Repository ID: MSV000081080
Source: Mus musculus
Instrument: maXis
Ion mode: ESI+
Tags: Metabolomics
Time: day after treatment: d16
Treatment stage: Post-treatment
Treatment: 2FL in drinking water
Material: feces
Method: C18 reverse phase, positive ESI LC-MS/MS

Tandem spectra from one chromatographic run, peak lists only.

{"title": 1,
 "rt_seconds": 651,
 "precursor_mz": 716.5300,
 "ms2": {"117.0961": 13, "366.2511": 11, "395.2728": 19, "424.2969": 11, "453.3199": 16, "482.3405": 14, "535.3723": 12, "667.8282": 26, "668.1604": 36, "716.5305": 1000}}

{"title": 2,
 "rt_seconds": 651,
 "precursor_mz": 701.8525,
 "ms2": {"226.9644": 15, "373.2586": 15, "389.2756": 16, "431.8039": 20, "438.3144": 14, "460.3232": 24, "467.3394": 16, "489.3404": 16, "682.1654": 17, "701.8538": 1000}}

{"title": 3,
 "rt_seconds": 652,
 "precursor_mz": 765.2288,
 "ms2": {"410.2807": 44, "416.2879": 30, "460.3253": 29, "460.8368": 33, "716.1897": 184, "716.5253": 147, "716.8667": 141, "717.1996": 86, "717.5237": 74, "765.2300": 1000}}

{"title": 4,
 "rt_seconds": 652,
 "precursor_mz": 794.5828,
 "ms2": {"117.1006": 55, "186.1424": 38, "367.2401": 44, "396.2641": 42, "454.3069": 38, "483.3290": 39, "730.8919": 40, "745.5408": 44, "745.8854": 39, "794.5828": 1000}}

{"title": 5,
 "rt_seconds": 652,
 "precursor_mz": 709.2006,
 "ms2": {"373.2557": 424, "395.2723": 431, "395.7843": 367, "409.2863": 384, "424.2979": 479, "453.3218": 417, "477.3322": 453, "667.4894": 1000, "667.8305": 375, "687.1787": 473}}

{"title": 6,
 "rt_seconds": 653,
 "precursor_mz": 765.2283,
 "ms2": {"175.1449": 28, "438.3130": 33, "447.3174": 26, "563.4100": 28, "716.1943": 82, "716.5256": 125, "716.8564": 119, "717.1927": 59, "717.5351": 29, "765.2303": 1000}}

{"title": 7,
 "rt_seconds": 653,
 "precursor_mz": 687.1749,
 "ms2": {"331.2266": 60, "447.3214": 61, "448.3217": 44, "467.3423": 53, "667.4937": 119, "667.8234": 103, "668.1659": 72, "671.2268": 37, "685.4879": 86, "687.1740": 1000}}

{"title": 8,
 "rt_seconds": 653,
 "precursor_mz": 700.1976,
 "ms2": {"158.9722": 663, "409.2848": 639, "431.3063": 667, "438.3141": 687, "447.3187": 696, "489.8575": 847, "696.7396": 755, "696.9952": 667, "697.2542": 712, "697.5027": 1000}}

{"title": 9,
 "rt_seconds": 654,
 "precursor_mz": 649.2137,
 "ms2": {"275.1661": 137, "313.2180": 201, "333.0591": 145, "382.2477": 153, "438.3120": 209, "549.4024": 140, "556.9097": 148, "637.7769": 127, "647.4609": 247, "649.2158": 1000}}

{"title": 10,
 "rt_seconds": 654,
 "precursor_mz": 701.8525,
 "ms2": {"375.2572": 13, "389.2755": 13, "409.2942": 13, "438.3114": 12, "460.3280": 15, "467.3358": 15, "489.8449": 16, "491.3480": 12, "563.4081": 11, "701.8519": 1000}}

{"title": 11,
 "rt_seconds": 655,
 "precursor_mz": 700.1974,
 "ms2": {"375.2571": 895, "389.2728": 978, "431.3042": 637, "433.3036": 719, "438.3133": 584, "447.3186": 978, "505.3576": 668, "696.7491": 1000, "696.9949": 618, "697.2449": 583}}

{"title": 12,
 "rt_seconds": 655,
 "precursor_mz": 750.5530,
 "ms2": {"117.0971": 31, "419.3000": 27, "446.8159": 37, "504.8604": 38, "679.5021": 32, "701.5143": 55, "701.8480": 82, "702.1913": 106, "702.5225": 67, "750.5526": 1000}}

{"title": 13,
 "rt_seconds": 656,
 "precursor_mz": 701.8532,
 "ms2": {"175.1413": 11, "431.3041": 13, "438.3159": 16, "460.8291": 13, "489.3437": 13, "491.3503": 11, "496.3563": 11, "518.3684": 12, "576.4126": 16, "701.8536": 1000}}

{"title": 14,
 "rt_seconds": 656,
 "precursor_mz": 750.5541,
 "ms2": {"117.0989": 23, "175.1411": 42, "389.2741": 23, "446.3103": 23, "649.4545": 24, "701.5156": 64, "701.8522": 93, "702.1864": 115, "702.5233": 30, "750.5520": 1000}}

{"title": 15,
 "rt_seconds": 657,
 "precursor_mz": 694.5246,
 "ms2": {"375.2574": 608, "380.2651": 666, "402.2834": 636, "402.7830": 606, "431.3027": 691, "438.8127": 606, "460.3280": 987, "467.3391": 1000, "467.8415": 648, "496.8526": 658}}

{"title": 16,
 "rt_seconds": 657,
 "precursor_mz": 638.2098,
 "ms2": {"138.1163": 119, "340.0800": 139, "360.2294": 122, "366.2537": 111, "373.2492": 151, "396.2813": 107, "563.4078": 145, "574.4180": 119, "635.4567": 114, "638.2119": 1000}}

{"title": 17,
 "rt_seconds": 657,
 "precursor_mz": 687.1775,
 "ms2": {"389.2749": 17, "409.7922": 20, "438.3128": 17, "447.3200": 19, "467.3331": 22, "563.4108": 21, "621.4567": 20, "679.5042": 24, "685.4919": 27, "687.1767": 1000}}

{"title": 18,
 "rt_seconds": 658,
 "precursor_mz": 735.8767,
 "ms2": {"419.2906": 37, "467.3372": 43, "482.3417": 62, "686.8409": 141, "687.1756": 221, "687.5119": 260, "687.8425": 106, "688.1777": 84, "716.5372": 39, "735.8783": 1000}}

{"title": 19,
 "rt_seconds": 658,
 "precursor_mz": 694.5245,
 "ms2": {"402.2795": 829, "409.2925": 660, "431.3043": 1000, "433.3012": 524, "438.3180": 574, "447.3228": 733, "460.3242": 624, "489.3484": 636, "496.3537": 517, "518.3733": 657}}

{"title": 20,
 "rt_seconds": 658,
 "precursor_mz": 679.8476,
 "ms2": {"117.0972": 617, "351.2471": 573, "380.2679": 646, "389.2718": 834, "409.2881": 869, "438.3128": 918, "447.3161": 627, "467.3359": 1000, "496.3617": 575, "505.3661": 575}}

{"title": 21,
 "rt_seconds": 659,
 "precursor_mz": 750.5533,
 "ms2": {"351.2465": 13, "417.2892": 13, "446.3150": 15, "467.3341": 13, "504.3525": 19, "687.1686": 12, "701.5121": 26, "701.8522": 31, "702.1835": 33, "750.5546": 1000}}

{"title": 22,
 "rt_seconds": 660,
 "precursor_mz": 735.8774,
 "ms2": {"424.2984": 23, "447.3180": 20, "453.3227": 22, "482.3338": 31, "686.8394": 106, "687.1797": 124, "687.5101": 130, "687.8500": 80, "688.1804": 34, "735.8786": 1000}}

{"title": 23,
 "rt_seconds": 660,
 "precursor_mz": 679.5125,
 "ms2": {"380.2683": 761, "389.2729": 946, "409.2900": 585, "409.7917": 557, "438.3124": 857, "438.8102": 697, "447.3172": 999, "467.3352": 1000, "496.3605": 745, "525.3796": 823}}

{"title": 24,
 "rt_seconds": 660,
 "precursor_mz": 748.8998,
 "ms2": {"417.2907": 227, "431.2962": 216, "447.3152": 332, "467.3353": 344, "504.3573": 272, "701.5139": 1000, "701.8510": 725, "702.1859": 543, "702.5177": 469, "745.2032": 338}}

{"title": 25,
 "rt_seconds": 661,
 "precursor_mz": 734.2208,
 "ms2": {"117.0972": 125, "460.3224": 114, "467.3307": 155, "505.3601": 120, "554.3931": 130, "686.8375": 970, "687.1730": 1000, "687.5077": 730, "687.8392": 312, "688.1796": 181}}

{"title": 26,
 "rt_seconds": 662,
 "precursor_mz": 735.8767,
 "ms2": {"380.7665": 19, "389.2749": 17, "453.8168": 17, "511.8564": 17, "540.3780": 17, "686.8405": 38, "687.1731": 61, "687.5080": 86, "687.8417": 31, "735.8771": 1000}}

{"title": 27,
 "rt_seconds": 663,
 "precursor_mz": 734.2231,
 "ms2": {"157.1274": 167, "366.2481": 137, "395.2720": 135, "438.3147": 156, "511.3657": 152, "686.8407": 1000, "687.1724": 938, "687.5042": 764, "687.8419": 492, "688.1823": 228}}

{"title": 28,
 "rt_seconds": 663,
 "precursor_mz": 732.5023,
 "ms2": {"117.0975": 189, "366.2552": 136, "409.2851": 168, "496.3611": 161, "621.4536": 146, "686.8420": 1000, "687.1738": 716, "687.5082": 468, "687.8416": 372, "688.1800": 180}}

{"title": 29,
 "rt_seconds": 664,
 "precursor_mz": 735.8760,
 "ms2": {"186.1328": 16, "447.3229": 18, "482.8450": 19, "563.4059": 15, "686.8414": 41, "687.1752": 63, "687.5093": 51, "687.8274": 20, "733.5294": 16, "735.8773": 1000}}

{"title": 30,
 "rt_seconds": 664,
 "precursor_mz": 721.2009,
 "ms2": {"186.1311": 34, "380.2665": 24, "389.2777": 21, "402.2852": 33, "430.3087": 26, "505.3671": 21, "546.3897": 21, "701.5228": 34, "701.8403": 41, "721.1997": 1000}}
